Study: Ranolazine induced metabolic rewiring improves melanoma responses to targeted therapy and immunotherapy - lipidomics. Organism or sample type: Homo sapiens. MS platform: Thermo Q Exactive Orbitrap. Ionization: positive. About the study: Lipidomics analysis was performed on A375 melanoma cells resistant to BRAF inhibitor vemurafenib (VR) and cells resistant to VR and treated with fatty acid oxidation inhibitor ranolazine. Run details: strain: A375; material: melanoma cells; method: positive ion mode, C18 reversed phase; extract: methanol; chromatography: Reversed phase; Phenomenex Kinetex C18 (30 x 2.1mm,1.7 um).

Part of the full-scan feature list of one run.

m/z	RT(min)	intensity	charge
369.3202	3.63	1.3e5	-
239.1281	3.63	1.3e5	-
163.1481	3.63	1.3e5	-
135.0840	3.63	1.2e5	-
560.3802	3.63	1.2e5	-
416.3007	3.63	1.2e5	-
546.3648	3.63	1.0e5	-
974.9066	3.65	2.6e5	-
163.1120	3.65	1.3e5	-
301.1651	3.65	1.1e5	-
563.5396	3.67	3.0e5	-
458.3113	3.67	1.3e5	-
722.6793	3.69	3.1e5	-
290.1602	3.69	2.6e5	-
169.1702	3.69	2.5e5	-
1023.9125	3.69	2.1e5	1
998.9029	3.69	1.9e5	-
392.2283	3.69	1.7e5	-
215.1282	3.69	1.5e5	-
295.1909	3.69	1.1e5	-
374.2538	3.69	9.7e4	-
299.1495	3.69	8.9e4	-
207.1384	3.69	8.6e4	-
476.2863	3.69	7.7e4	-
478.3172	3.71	2.0e5	-
418.2594	3.71	1.9e5	-
378.2122	3.71	1.8e5	-
284.2952	3.71	1.2e5	-
304.1759	3.71	1.1e5	-
229.1439	3.71	1.1e5	-
151.1120	3.71	9.9e4	-
214.1441	3.71	9.7e4	-
251.1282	3.71	9.3e4	-
265.1438	3.71	8.9e4	-
434.2392	3.71	8.3e4	-
255.1231	3.71	8.1e4	-
179.1069	3.73	2.3e5	-
318.1915	3.73	2.0e5	-
171.1018	3.73	2.0e5	-
251.1645	3.73	1.7e5	-
